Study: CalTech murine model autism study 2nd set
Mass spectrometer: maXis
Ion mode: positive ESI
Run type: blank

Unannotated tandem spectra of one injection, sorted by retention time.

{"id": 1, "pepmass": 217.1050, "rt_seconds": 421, "data": [[217.1059, 100], [195.0130, 18], [215.0333, 17], [152.9769, 16], [178.0027, 14], [165.0111, 13], [167.0241, 13], [193.9560, 13], [177.0052, 12], [173.0817, 12], [211.0197, 12], [193.0074, 11], [193.9271, 11], [111.1202, 11]]}

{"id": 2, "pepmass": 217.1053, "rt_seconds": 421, "data": [[217.1058, 100], [147.9973, 15], [161.0370, 14], [152.9771, 12], [194.9939, 12], [153.9656, 11], [193.0007, 11], [214.0491, 10], [134.0122, 10], [211.0104, 10], [134.8867, 10], [198.1432, 9], [198.9933, 9], [119.0052, 9]]}

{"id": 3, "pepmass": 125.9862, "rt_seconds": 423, "data": [[84.9611, 100], [102.9719, 55], [124.0360, 41], [115.0296, 41], [120.9846, 20], [110.9747, 16], [115.9614, 16], [88.0223, 15], [81.0338, 13], [123.0171, 12], [112.9667, 12], [124.0181, 7], [92.0278, 5]]}

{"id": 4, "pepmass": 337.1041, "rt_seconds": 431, "data": [[337.1021, 100], [218.0479, 20], [310.9516, 18], [200.9077, 17], [285.1368, 16], [149.1319, 16], [271.9091, 16], [204.9270, 14], [292.9378, 13], [296.8884, 13], [151.0982, 13], [306.9851, 13], [223.1366, 12], [315.0580, 12]]}

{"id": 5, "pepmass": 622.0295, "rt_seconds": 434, "data": [[622.0285, 100], [619.4030, 11], [475.9937, 6], [620.4032, 5], [540.0083, 4], [228.9102, 3], [269.9362, 3], [246.9165, 3], [569.8624, 2], [457.4290, 2], [488.4314, 2], [293.9312, 2], [309.9487, 2], [433.8861, 2]]}

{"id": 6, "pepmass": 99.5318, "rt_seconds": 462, "data": [[96.0086, 100], [88.0246, 81], [87.0065, 55], [97.0310, 49], [97.0058, 44], [98.0228, 10]]}

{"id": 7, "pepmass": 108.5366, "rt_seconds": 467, "data": [[96.0116, 100], [98.0154, 27], [97.0089, 25], [87.0067, 22], [105.0111, 17]]}

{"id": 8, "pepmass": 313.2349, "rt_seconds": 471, "data": [[313.2323, 100], [149.0547, 24], [279.2346, 16], [295.2297, 15], [80.9477, 14], [189.1102, 10], [306.9475, 10], [197.1637, 9], [184.0745, 8], [199.0132, 8], [311.2169, 8], [175.0298, 7], [203.1792, 7], [226.1966, 7]]}

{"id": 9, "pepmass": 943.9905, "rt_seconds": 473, "data": [[943.9889, 100], [825.9501, 16], [759.3679, 15], [319.0667, 14], [604.9591, 14], [324.8620, 12], [898.2567, 12], [821.7111, 12], [513.9144, 12], [592.8035, 12], [922.0079, 12], [378.0827, 11], [874.9163, 11], [232.9844, 11]]}

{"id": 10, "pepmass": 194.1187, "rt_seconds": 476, "data": [[194.1204, 100], [154.9418, 17], [170.9438, 16], [187.9575, 13], [133.0882, 10], [149.0424, 10], [171.9480, 10], [172.0430, 10], [135.0460, 9], [152.9295, 9], [170.0851, 8], [171.0308, 8]]}

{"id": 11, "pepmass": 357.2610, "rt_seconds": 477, "data": [[357.2632, 100], [286.9874, 17], [333.0609, 14], [103.0639, 14], [157.0413, 13], [173.0130, 13], [262.9323, 11], [355.3247, 11], [90.9770, 11], [282.9375, 10], [287.1879, 10], [295.9236, 10], [355.0119, 10], [317.2068, 10]]}

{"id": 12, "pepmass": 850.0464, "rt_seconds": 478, "data": [[808.0031, 100], [850.0480, 76], [809.0079, 17], [675.9858, 10], [359.9450, 7], [563.9616, 7], [807.7997, 6], [471.9620, 5], [675.9176, 5], [809.9866, 4]]}

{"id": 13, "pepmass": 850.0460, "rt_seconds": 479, "data": [[808.0007, 100], [850.0493, 51], [809.0051, 21], [563.9738, 8], [246.9205, 7], [655.9799, 6], [675.9828, 6], [245.9355, 4]]}

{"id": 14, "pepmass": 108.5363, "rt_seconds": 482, "data": [[87.0036, 100], [96.0087, 68], [95.0110, 46], [99.0014, 38], [86.0082, 29], [105.0158, 26], [97.0244, 25], [98.0131, 23], [77.9973, 21], [97.0101, 20], [106.0275, 18]]}

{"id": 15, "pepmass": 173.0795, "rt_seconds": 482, "data": [[173.0817, 100], [150.0125, 35], [131.9305, 17], [148.9731, 11], [97.9701, 10], [168.9067, 10], [122.0246, 9], [151.9123, 9], [90.9019, 9], [149.9340, 9], [167.9536, 8], [80.9911, 8], [144.0000, 7], [74.9318, 6]]}

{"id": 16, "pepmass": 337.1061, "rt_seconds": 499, "data": [[337.1073, 100], [272.9123, 22], [335.2776, 19], [312.8961, 17], [247.0554, 14], [165.0061, 13], [315.1693, 13], [333.1464, 12], [310.1050, 12], [335.3054, 12], [162.9989, 11], [135.0800, 11], [184.9851, 11], [248.9165, 10]]}

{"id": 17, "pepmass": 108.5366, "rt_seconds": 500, "data": [[96.0099, 100], [87.0048, 77], [86.0062, 48], [100.0165, 37], [77.0013, 23], [77.9999, 23], [104.0273, 21], [98.0127, 19], [95.0098, 18]]}

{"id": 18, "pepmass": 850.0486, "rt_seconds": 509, "data": [[808.0020, 100], [850.0480, 52], [808.9977, 13], [563.9604, 8], [319.9356, 7], [583.9844, 7], [675.9886, 6], [810.0154, 6]]}

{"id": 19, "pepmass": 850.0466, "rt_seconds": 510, "data": [[808.0031, 100], [809.0052, 27], [850.0457, 26], [675.9814, 13], [810.0208, 7], [245.9429, 7], [655.9669, 5], [807.8907, 5], [431.9550, 4]]}

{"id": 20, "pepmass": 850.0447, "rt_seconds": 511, "data": [[808.0015, 100], [850.0486, 45], [809.0031, 18], [563.9646, 13], [675.9854, 12], [339.9358, 8], [431.9478, 6], [175.9930, 5], [583.9612, 4], [462.9561, 4]]}

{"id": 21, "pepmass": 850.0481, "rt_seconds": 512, "data": [[808.0011, 100], [850.0535, 50], [809.0034, 19], [563.9597, 7], [675.9813, 5], [583.9746, 4], [543.9742, 4]]}

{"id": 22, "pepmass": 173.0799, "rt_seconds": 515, "data": [[173.0837, 100], [150.0135, 65], [149.9418, 44], [167.9505, 22], [151.9403, 18], [132.0014, 14], [151.0217, 14], [170.0027, 14], [132.8923, 12], [131.9292, 8]]}

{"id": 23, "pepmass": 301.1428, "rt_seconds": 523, "data": [[301.1460, 100], [287.6877, 19], [255.9341, 18], [223.9390, 15], [299.1042, 14], [85.9035, 13], [167.0214, 13], [253.9919, 12], [283.7047, 12], [296.8524, 12], [245.0196, 11], [97.0707, 11], [166.1667, 11], [175.0068, 11]]}

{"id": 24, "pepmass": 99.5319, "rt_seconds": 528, "data": [[87.0055, 100], [88.0054, 73], [97.0096, 65], [88.0234, 37], [96.0096, 33], [92.9474, 29], [79.0173, 29], [90.9487, 12], [97.0301, 12]]}

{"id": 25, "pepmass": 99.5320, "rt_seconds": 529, "data": [[97.0281, 100], [96.0106, 76], [87.0045, 60], [90.9481, 31], [97.0104, 25], [88.0060, 24], [79.0174, 20], [78.9309, 13], [79.0004, 13]]}

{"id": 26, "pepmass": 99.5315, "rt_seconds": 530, "data": [[97.0263, 100], [88.0255, 84], [96.0108, 39], [87.0074, 29]]}

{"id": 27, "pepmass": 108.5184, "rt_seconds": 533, "data": [[96.0105, 100], [98.0134, 66], [86.0219, 43], [87.0068, 34], [85.1123, 18], [87.0493, 15]]}

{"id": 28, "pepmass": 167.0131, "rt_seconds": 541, "data": [[84.9610, 100], [143.9964, 98], [162.0073, 49], [125.9893, 21], [142.9702, 17], [143.8586, 17], [85.9632, 12], [102.9643, 11], [74.9320, 8], [134.0750, 5]]}

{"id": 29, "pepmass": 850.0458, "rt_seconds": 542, "data": [[808.0021, 100], [850.0443, 57], [808.9988, 21], [675.9728, 10], [809.0565, 8], [543.9617, 7], [451.9564, 6], [254.9718, 5], [301.8914, 5], [128.0465, 5], [337.9451, 5], [694.0023, 5], [563.9636, 5], [299.9295, 5]]}

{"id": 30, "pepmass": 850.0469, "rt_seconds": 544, "data": [[807.9952, 100], [850.0480, 39], [809.0010, 14], [675.9834, 12], [245.9366, 5], [543.9573, 5], [675.8442, 5], [809.9965, 4]]}

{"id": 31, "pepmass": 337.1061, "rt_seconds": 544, "data": [[337.1025, 100], [80.9479, 13], [295.1927, 13], [335.1977, 13], [177.0963, 12], [224.2423, 11], [192.0926, 11], [256.0056, 11], [331.2037, 11], [242.9047, 10], [276.8860, 10], [298.8995, 10], [297.0769, 10], [163.9654, 9]]}

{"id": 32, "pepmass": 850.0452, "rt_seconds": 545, "data": [[807.9970, 100], [850.0460, 35], [809.0084, 15], [675.9802, 8], [451.9600, 7], [543.9652, 7], [807.8547, 4]]}

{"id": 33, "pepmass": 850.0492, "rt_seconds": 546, "data": [[808.0003, 100], [850.0524, 51], [808.9926, 19], [319.9326, 6], [654.9608, 4], [675.9840, 4]]}

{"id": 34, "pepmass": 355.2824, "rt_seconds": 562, "data": [[355.2824, 100], [331.3004, 23], [192.0621, 17], [156.9765, 14], [313.2916, 14], [190.1557, 11], [259.9072, 11], [105.0518, 10], [284.0665, 10], [178.9486, 9], [195.0267, 9], [97.0493, 9], [131.0969, 9], [234.9112, 9]]}

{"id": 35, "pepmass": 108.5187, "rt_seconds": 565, "data": [[95.0141, 100], [87.0061, 91], [104.0375, 89], [98.0142, 63], [96.0052, 41], [99.0128, 32], [103.9064, 28], [98.9128, 22]]}

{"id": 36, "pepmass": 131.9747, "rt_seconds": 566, "data": [[120.0255, 100], [113.9638, 75], [111.0193, 67], [121.0154, 51], [109.0194, 49], [97.0070, 46], [106.0046, 44], [90.8852, 37], [86.0940, 35], [89.9055, 30], [112.0193, 27], [126.9645, 27], [90.9038, 24], [120.9652, 23]]}

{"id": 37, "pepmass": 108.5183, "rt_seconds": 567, "data": [[87.0048, 100], [98.0134, 73], [96.0103, 62], [90.9498, 32], [97.0283, 31], [95.0107, 27], [89.9072, 26]]}

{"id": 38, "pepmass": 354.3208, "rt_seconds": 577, "data": [[331.3010, 100], [354.3217, 80], [332.3016, 28], [314.2849, 17], [306.0177, 16], [95.0872, 15], [349.3081, 15], [329.9037, 14], [338.9757, 14], [297.0673, 14], [320.7043, 14], [244.0651, 14], [345.6839, 14], [167.0311, 13]]}

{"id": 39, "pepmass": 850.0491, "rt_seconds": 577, "data": [[807.9982, 100], [850.0461, 34], [809.0060, 16], [675.9818, 10], [431.9513, 5], [693.9949, 5]]}

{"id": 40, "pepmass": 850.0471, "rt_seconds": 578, "data": [[808.0051, 100], [850.0422, 30], [809.0012, 30], [675.9831, 10], [543.9586, 8], [256.9665, 8], [655.9700, 7], [523.9478, 6], [227.9248, 5], [388.9800, 5], [438.3727, 5], [319.9363, 5], [429.9482, 5], [164.9605, 4]]}

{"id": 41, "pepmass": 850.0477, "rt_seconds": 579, "data": [[807.9976, 100], [850.0466, 54], [808.9988, 24], [245.9348, 11], [523.9612, 6], [563.9654, 6], [807.9093, 5], [247.9292, 5], [675.9772, 4], [543.9684, 4], [359.9451, 4]]}

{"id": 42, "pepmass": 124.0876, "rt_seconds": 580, "data": [[124.0854, 100], [109.0379, 14], [115.9657, 12], [88.0198, 11], [114.0217, 10], [116.9711, 9], [98.9405, 5]]}

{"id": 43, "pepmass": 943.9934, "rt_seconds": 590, "data": [[943.9922, 100], [792.9189, 16], [676.4379, 14], [813.0243, 13], [905.9858, 13], [194.9858, 11], [298.9314, 11], [466.2330, 11], [417.0082, 11], [726.5736, 11], [828.0114, 11], [382.7845, 10], [517.2587, 10], [536.6926, 10]]}

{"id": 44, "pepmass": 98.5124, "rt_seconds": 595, "data": [[87.0037, 100], [97.0089, 78], [96.0105, 70], [88.0061, 43], [79.0002, 28], [90.9473, 21], [88.0239, 20]]}

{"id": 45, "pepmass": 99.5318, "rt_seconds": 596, "data": [[87.0047, 100], [97.0090, 41], [88.0232, 35], [90.9470, 28], [96.0118, 28], [98.0092, 27], [97.0283, 21], [77.9994, 16], [79.0195, 13], [74.9348, 11], [88.0059, 10]]}

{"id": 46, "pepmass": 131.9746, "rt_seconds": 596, "data": [[111.0209, 100], [120.0267, 81], [112.0184, 71], [109.0183, 60], [88.0023, 37], [97.0089, 37], [113.9657, 34], [106.0122, 33], [86.0951, 31], [93.0036, 30], [131.9706, 30], [90.9043, 25], [121.0177, 18], [118.0486, 17]]}

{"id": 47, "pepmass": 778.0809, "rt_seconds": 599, "data": [[693.9954, 100], [694.9832, 31], [693.9155, 26], [736.0517, 25], [561.9678, 18], [144.0682, 17], [679.0823, 15], [633.3543, 15], [700.1271, 15], [665.4559, 14], [733.0534, 14], [185.0818, 13], [231.0078, 13], [275.0891, 13]]}

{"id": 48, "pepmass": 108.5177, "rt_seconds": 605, "data": [[87.0040, 100], [88.0043, 70], [96.0114, 63], [98.0151, 59], [106.0144, 37], [90.9000, 29]]}

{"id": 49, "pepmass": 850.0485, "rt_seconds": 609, "data": [[808.0017, 100], [850.0498, 47], [809.0099, 14], [675.9794, 8], [431.9542, 5], [543.9598, 4], [339.9403, 4]]}

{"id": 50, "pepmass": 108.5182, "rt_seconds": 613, "data": [[98.0124, 100], [87.0053, 51], [86.0051, 46], [93.0064, 35], [97.0113, 29], [96.0106, 25], [88.0027, 22], [95.0101, 22], [97.9193, 19], [97.8645, 10]]}

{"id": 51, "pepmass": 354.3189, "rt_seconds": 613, "data": [[331.3024, 100], [354.3197, 95], [313.2935, 27], [332.3076, 26], [349.3116, 13], [333.3089, 6], [95.0172, 6], [310.3100, 6], [147.0822, 5], [117.0736, 4]]}

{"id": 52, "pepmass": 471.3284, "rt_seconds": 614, "data": [[471.3313, 100], [307.1089, 19], [251.0501, 10], [162.9146, 9], [419.2380, 8], [385.9081, 6], [230.8878, 6], [429.9117, 6], [283.1317, 5], [298.8782, 5], [405.2769, 5], [416.7478, 5], [239.7937, 5], [171.0134, 4]]}

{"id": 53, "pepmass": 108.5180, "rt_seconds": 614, "data": [[98.0146, 100], [87.0043, 98], [96.0104, 97], [97.0126, 96], [95.0132, 52], [90.8993, 46], [86.0089, 40]]}

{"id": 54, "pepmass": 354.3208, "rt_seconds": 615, "data": [[354.3222, 100], [331.3001, 49], [304.7564, 22], [314.3018, 21], [156.8926, 20], [175.1409, 19], [223.8168, 17], [303.1822, 17], [241.0892, 16], [127.0951, 15], [313.2905, 15], [123.0649, 14], [252.8765, 14], [254.9526, 14]]}

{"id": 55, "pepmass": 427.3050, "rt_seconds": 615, "data": [[427.3032, 100], [390.1268, 10], [152.1448, 10], [250.1788, 10], [135.1227, 9], [378.9895, 8], [174.9597, 8], [114.0920, 8], [132.9596, 7], [288.8064, 6], [348.8539, 6], [369.1096, 6], [379.8116, 6], [407.7575, 6]]}

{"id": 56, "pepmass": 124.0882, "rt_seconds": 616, "data": [[124.0880, 100], [84.9595, 10], [115.9641, 10], [119.9627, 10], [81.0158, 9], [116.9748, 7], [114.9473, 7], [113.9633, 7]]}

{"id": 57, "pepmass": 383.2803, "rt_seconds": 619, "data": [[383.2792, 100], [331.2201, 14], [184.8873, 10], [132.9940, 8], [83.0779, 8], [306.9007, 7], [271.0913, 7], [312.7988, 7], [340.7915, 7], [345.7831, 6], [143.0116, 5], [335.9025, 5], [364.3167, 5], [367.2621, 5]]}

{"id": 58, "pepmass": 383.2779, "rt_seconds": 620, "data": [[383.2760, 100], [320.1716, 9], [281.8847, 7], [95.0167, 6], [360.2523, 6], [101.0760, 6], [355.9157, 6], [381.2199, 6], [235.9483, 5], [233.9015, 5], [343.1061, 5], [318.3930, 5], [341.8397, 5], [143.0147, 5]]}

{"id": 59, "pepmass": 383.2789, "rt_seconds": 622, "data": [[383.2806, 100], [210.8999, 12], [143.1876, 11], [273.1369, 10], [325.2933, 10], [351.2495, 10], [364.0187, 10], [362.4194, 10], [236.9381, 9], [175.0286, 9], [325.2667, 8], [283.1728, 8], [379.2449, 8], [182.0491, 7]]}

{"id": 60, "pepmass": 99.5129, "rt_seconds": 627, "data": [[97.0102, 100], [99.5128, 72], [88.0092, 38], [97.5097, 33], [98.0078, 25], [96.3130, 16], [97.4154, 7]]}

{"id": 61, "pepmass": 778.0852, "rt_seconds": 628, "data": [[693.9926, 100], [778.0914, 46], [449.9532, 19], [736.0204, 16], [736.0526, 15], [737.0342, 15], [265.2692, 13], [696.0015, 11], [340.9126, 10], [226.9539, 10], [264.2667, 10], [256.9709, 10], [243.7705, 9], [294.8067, 9]]}

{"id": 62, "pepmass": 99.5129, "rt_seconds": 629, "data": [[97.0103, 100], [88.0033, 23], [98.0072, 19], [78.9920, 19], [79.0204, 19], [79.9952, 18]]}

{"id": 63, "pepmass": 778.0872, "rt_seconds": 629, "data": [[693.9907, 100], [778.0916, 43], [736.0239, 30], [274.0889, 24], [204.0877, 23], [737.0628, 17], [693.9289, 15], [774.6327, 15], [635.9564, 15], [144.0670, 14], [235.1654, 14], [419.9925, 14], [462.6938, 14], [449.9381, 13]]}

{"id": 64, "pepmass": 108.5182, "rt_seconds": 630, "data": [[97.0082, 100], [89.0091, 54], [88.0721, 48], [97.9974, 46], [86.0083, 43], [83.0502, 40], [92.9480, 38], [96.0121, 31], [94.0097, 23]]}

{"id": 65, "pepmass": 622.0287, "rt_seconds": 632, "data": [[622.0286, 100], [619.3752, 13], [540.0090, 7], [540.9977, 5], [210.9201, 5], [204.9733, 4], [274.9331, 4], [315.0462, 4], [574.8242, 4], [570.7276, 4], [620.3614, 4], [248.9150, 3], [366.1449, 3], [475.9876, 3]]}

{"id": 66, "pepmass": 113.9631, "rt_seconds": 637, "data": [[108.0093, 100], [99.0076, 84], [104.0868, 49], [89.9520, 46], [102.0077, 36], [108.9551, 34], [113.9621, 31], [98.0091, 21]]}

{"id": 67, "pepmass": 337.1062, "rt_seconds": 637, "data": [[337.1054, 100], [331.1797, 31], [331.2118, 28], [308.8559, 17], [132.9813, 17], [335.3118, 17], [116.9815, 15], [326.9097, 13], [83.0862, 13], [302.0963, 13], [80.9468, 12], [153.0562, 11], [202.9655, 11], [213.8739, 11]]}

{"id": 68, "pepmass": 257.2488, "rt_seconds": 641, "data": [[228.8936, 100], [210.9206, 92], [251.9129, 90], [149.0115, 60], [167.1302, 52], [215.0246, 42], [252.9087, 42], [139.1152, 40], [115.9649, 38], [181.1254, 38], [246.9017, 38], [229.2178, 37], [216.8816, 35], [233.8904, 33]]}

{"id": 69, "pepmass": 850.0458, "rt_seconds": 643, "data": [[808.0034, 100], [850.0536, 47], [809.0062, 19], [563.9700, 6], [175.9903, 6], [661.6133, 6], [543.9653, 4], [655.9954, 4], [807.8925, 4]]}

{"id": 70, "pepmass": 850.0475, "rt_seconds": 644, "data": [[807.9966, 100], [850.0466, 47], [809.0071, 10], [675.9785, 8], [810.0128, 6], [563.9667, 5], [846.5931, 5]]}

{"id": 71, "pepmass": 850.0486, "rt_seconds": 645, "data": [[807.9943, 100], [850.0464, 34], [808.9965, 17], [675.9707, 9], [431.9439, 7]]}

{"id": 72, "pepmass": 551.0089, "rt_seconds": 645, "data": [[536.9966, 100], [527.9847, 31], [526.9940, 27], [528.4935, 24], [133.1116, 23], [404.2165, 22], [371.0957, 20], [285.1150, 18], [441.4748, 16], [171.0459, 16], [402.7605, 15], [452.8484, 15], [537.4933, 15], [406.7471, 15]]}

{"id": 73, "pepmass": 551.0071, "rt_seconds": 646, "data": [[536.9980, 100], [527.9940, 47], [539.4948, 34], [537.5104, 29], [526.4984, 29], [537.9918, 23], [526.9907, 20], [115.9641, 19], [528.9907, 18], [133.9719, 18], [528.4868, 18], [531.0148, 17], [540.5168, 16], [390.9871, 14]]}

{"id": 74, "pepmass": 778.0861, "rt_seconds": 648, "data": [[693.9863, 100], [736.0399, 17], [366.1330, 16], [264.2639, 15], [126.0346, 11], [495.8302, 10], [694.9794, 10], [467.8947, 10], [776.3962, 10], [541.9773, 10], [696.0054, 10], [481.3936, 9], [693.8098, 9], [735.9937, 9]]}

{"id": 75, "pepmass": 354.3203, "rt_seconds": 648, "data": [[354.3161, 100], [331.3029, 55], [314.3039, 38], [313.2877, 30], [131.0894, 26], [95.0169, 24], [75.0243, 24], [349.3076, 23], [107.0506, 23], [111.0619, 19], [117.0787, 19], [286.2604, 15], [256.0196, 14], [332.2994, 14]]}

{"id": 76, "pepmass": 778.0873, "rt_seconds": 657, "data": [[693.9868, 100], [778.0822, 56], [736.0388, 46], [204.0868, 37], [184.0751, 32], [264.2668, 19], [366.1430, 17], [694.9875, 15], [135.0094, 12], [461.0194, 12], [757.1786, 12], [406.3312, 11], [548.5398, 11], [711.6199, 11]]}

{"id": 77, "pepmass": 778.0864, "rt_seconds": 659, "data": [[693.9871, 100], [778.0912, 35], [185.0801, 21], [695.0050, 21], [429.9485, 19], [204.0906, 19], [581.9813, 14], [205.0923, 14], [409.4802, 14], [776.5422, 14], [305.0972, 13], [775.9999, 12], [477.2073, 12], [184.0671, 12]]}

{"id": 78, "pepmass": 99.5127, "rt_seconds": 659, "data": [[97.0101, 100], [87.0029, 31], [96.0097, 30], [89.0019, 25], [98.0075, 18], [91.9335, 17], [88.0051, 13], [97.1073, 11], [96.8651, 6]]}

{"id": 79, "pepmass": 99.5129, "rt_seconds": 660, "data": [[97.0111, 100], [98.0096, 12], [83.0491, 7], [88.0035, 7], [92.9481, 6]]}

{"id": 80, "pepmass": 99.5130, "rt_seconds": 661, "data": [[98.0085, 100], [88.0066, 87], [97.0088, 46], [87.0104, 31], [88.0221, 23], [89.0021, 22], [96.9863, 17]]}

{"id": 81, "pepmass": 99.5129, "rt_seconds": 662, "data": [[97.0100, 100], [98.0059, 20], [88.0057, 12], [79.0195, 10], [87.0047, 8], [97.9876, 7], [74.9408, 6], [88.0891, 4]]}

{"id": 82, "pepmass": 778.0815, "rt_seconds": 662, "data": [[693.9879, 100], [736.0517, 36], [778.0778, 35], [265.2676, 25], [714.1343, 19], [264.2627, 18], [175.9863, 16], [186.1261, 16], [264.2023, 16], [184.1205, 15], [274.1014, 15], [597.9507, 15], [95.0148, 14], [144.0647, 14]]}

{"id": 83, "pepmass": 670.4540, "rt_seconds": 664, "data": [[670.4584, 100], [667.9717, 6], [668.4424, 5], [175.1330, 4], [645.5785, 3], [252.1593, 3], [487.3360, 3], [155.0191, 3], [275.2537, 3], [312.2983, 3], [652.7114, 3], [157.1183, 3], [273.8678, 3], [546.0436, 3]]}

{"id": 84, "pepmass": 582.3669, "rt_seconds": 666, "data": [[582.3661, 100], [579.8837, 10], [87.0458, 5], [198.0850, 4], [416.7849, 4], [295.9010, 4], [170.0058, 3], [350.8354, 3], [533.3306, 3], [559.3602, 3], [207.0202, 3], [262.1841, 2], [514.2424, 2], [573.3625, 2]]}

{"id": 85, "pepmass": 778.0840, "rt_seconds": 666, "data": [[693.9953, 100], [736.0345, 32], [274.0972, 25], [366.1515, 24], [266.2806, 21], [693.9075, 20], [204.0861, 19], [292.1003, 18], [694.9879, 17], [264.2728, 16], [561.9640, 15], [184.0709, 14], [317.9555, 14], [605.5535, 13]]}

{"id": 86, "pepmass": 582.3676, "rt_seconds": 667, "data": [[582.3701, 100], [87.0443, 29], [579.8998, 17], [316.2066, 6], [200.1202, 6], [155.0574, 5], [316.1692, 5], [559.3641, 5], [538.1141, 5], [553.0553, 5], [287.1819, 4], [415.2282, 4], [323.0353, 4], [345.7273, 4]]}

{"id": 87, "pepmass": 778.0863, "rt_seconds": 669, "data": [[693.9882, 100], [126.0552, 19], [561.9529, 18], [710.6027, 14], [138.0551, 13], [264.2735, 13], [703.0670, 13], [778.0914, 13], [205.0881, 12], [197.0461, 12], [366.1404, 12], [637.9496, 11], [736.0491, 11], [592.5302, 11]]}

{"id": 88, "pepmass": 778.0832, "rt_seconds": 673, "data": [[693.9947, 100], [204.0888, 25], [778.0903, 23], [292.1052, 18], [197.0531, 13], [694.9929, 12], [274.0911, 11], [366.1382, 11], [548.5488, 11], [252.2619, 10], [144.0669, 9], [476.1746, 9], [736.0347, 9], [215.0526, 8]]}

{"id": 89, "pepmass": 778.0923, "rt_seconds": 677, "data": [[693.9943, 100], [736.0429, 21], [778.0846, 19], [274.0940, 16], [264.2651, 15], [366.1353, 13], [81.0362, 9], [177.1192, 9], [359.9509, 9], [693.9372, 9], [317.0852, 8], [694.9902, 8], [245.9383, 8], [310.3128, 8]]}

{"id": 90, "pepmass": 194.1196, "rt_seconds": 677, "data": [[194.1169, 100], [135.0437, 22], [86.9793, 10], [155.9794, 5]]}

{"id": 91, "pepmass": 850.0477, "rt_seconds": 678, "data": [[807.9982, 100], [850.0434, 27], [808.9959, 13], [675.9820, 7], [431.9527, 6], [810.0145, 6], [661.6081, 4], [317.9268, 4]]}
